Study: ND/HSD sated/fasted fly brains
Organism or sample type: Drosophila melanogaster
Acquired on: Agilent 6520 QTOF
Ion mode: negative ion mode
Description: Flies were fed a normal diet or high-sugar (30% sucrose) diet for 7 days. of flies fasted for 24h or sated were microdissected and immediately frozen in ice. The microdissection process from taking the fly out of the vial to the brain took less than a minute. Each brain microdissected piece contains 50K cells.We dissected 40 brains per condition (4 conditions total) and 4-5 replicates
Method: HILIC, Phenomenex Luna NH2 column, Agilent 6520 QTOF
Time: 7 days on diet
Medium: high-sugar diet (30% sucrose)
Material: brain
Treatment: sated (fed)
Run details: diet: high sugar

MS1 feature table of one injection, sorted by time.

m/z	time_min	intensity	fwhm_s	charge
314.904	31.57	9.2e2	10	-
983.994	31.59	9.2e2	23	-
287.909	31.61	7.4e2	10	-
399.863	31.61	7.4e2	35	-
580.813	31.61	6.9e2	122	-
430.837	31.62	6.8e2	10	-
500.839	31.64	1.3e3	78	-
253.019	31.66	7.4e2	36	-
490.799	31.66	6.9e2	44	-
442.870	31.71	7.1e2	31	-
288.907	31.72	1.5e3	6	-
477.837	31.74	7.1e2	13	-
171.137	31.77	9.3e2	13	-
417.073	31.77	7.7e2	13	-
247.049	31.79	8.9e2	10	-
435.084	31.91	1.3e3	34	1
259.923	31.91	8.1e2	10	-
171.139	31.99	1.0e3	36	-
257.926	32.02	9.8e2	21	-
983.992	32.02	9.1e2	20	-
314.902	32.02	8.5e2	24	-
356.994	32.04	1.1e3	85	-
430.832	32.04	7.3e2	62	-
248.973	32.06	2.7e3	128	-
285.098	32.06	1.4e3	113	-
274.878	32.07	1.4e3	16	-
1034.992	32.09	7.3e2	84	-
311.904	32.11	7.7e2	49	-
253.018	32.11	7.0e2	16	-
257.924	32.12	1.1e3	29	-
177.043	32.12	9.4e2	33	-
330.917	32.12	8.8e2	26	-
288.909	32.16	1.7e3	73	-
318.887	32.16	1.1e3	35	-
259.919	32.16	1.0e3	22	-
193.056	32.16	9.1e2	13	-
477.836	32.16	7.8e2	15	-
287.911	32.16	7.0e2	49	-
247.049	32.17	1.1e3	6	-
579.815	32.17	8.1e2	57	-
533.806	32.17	7.1e2	27	-
235.181	32.19	8.9e2	32	-
723.982	32.19	8.8e2	25	2
233.046	32.21	1.1e3	45	-
413.874	32.21	7.6e2	14	-
413.821	32.24	7.7e2	8	-
270.881	32.26	1.7e3	52	-
227.201	32.26	9.7e2	19	-
186.973	32.26	8.9e2	12	-
577.817	32.26	8.5e2	88	-
247.044	32.27	7.0e2	7	-
210.922	32.29	2.3e3	15	-
274.882	32.31	1.1e3	24	-
536.806	32.31	9.6e2	36	-
415.874	32.31	7.0e2	30	-
294.890	32.32	1.0e3	61	-
214.913	32.32	8.4e2	47	-
536.805	32.34	9.9e2	36	-
710.471	32.34	6.9e2	82	-
312.908	32.36	1.2e3	12	-
723.484	32.36	7.9e2	26	-
121.029	32.41	9.6e2	17	-
958.973	32.41	9.3e2	107	-
380.904	32.41	8.8e2	95	-
233.048	32.41	7.7e2	16	-
234.924	32.42	1.4e3	34	-
150.936	32.42	1.0e3	35	-
274.879	32.44	1.3e3	21	-
214.910	32.44	1.0e3	6	-
196.903	32.44	7.6e2	12	-
638.781	32.44	7.4e2	37	-
194.937	32.46	1.4e3	21	-
552.820	32.46	9.9e2	56	1
120.038	32.46	8.1e2	49	-
235.184	32.47	7.8e2	10	-
210.922	32.49	2.0e3	7	-
358.876	32.51	9.1e2	8	-
519.848	32.51	7.8e2	13	-
330.914	32.51	7.1e2	18	-
233.924	32.54	1.4e3	38	-
249.021	32.54	9.1e2	15	-
294.889	32.54	8.1e2	33	-
199.169	32.54	8.0e2	9	-
253.022	32.54	7.0e2	31	-
186.971	32.56	1.0e3	6	-
415.876	32.59	9.1e2	13	-
293.891	32.59	8.5e2	21	-
249.027	32.66	8.0e2	13	-
257.926	32.67	8.1e2	5	-
518.853	32.69	1.1e3	4	-
177.041	32.71	8.1e2	14	-
458.829	32.71	7.8e2	31	-
958.974	32.74	8.2e2	33	-
435.085	32.79	1.1e3	13	-
233.047	32.81	7.3e2	13	-
455.836	32.82	7.2e2	12	-
314.901	32.87	6.8e2	8	-
210.925	32.89	2.2e3	18	-
457.831	32.91	9.4e2	69	-
312.909	32.94	1.1e3	8	-
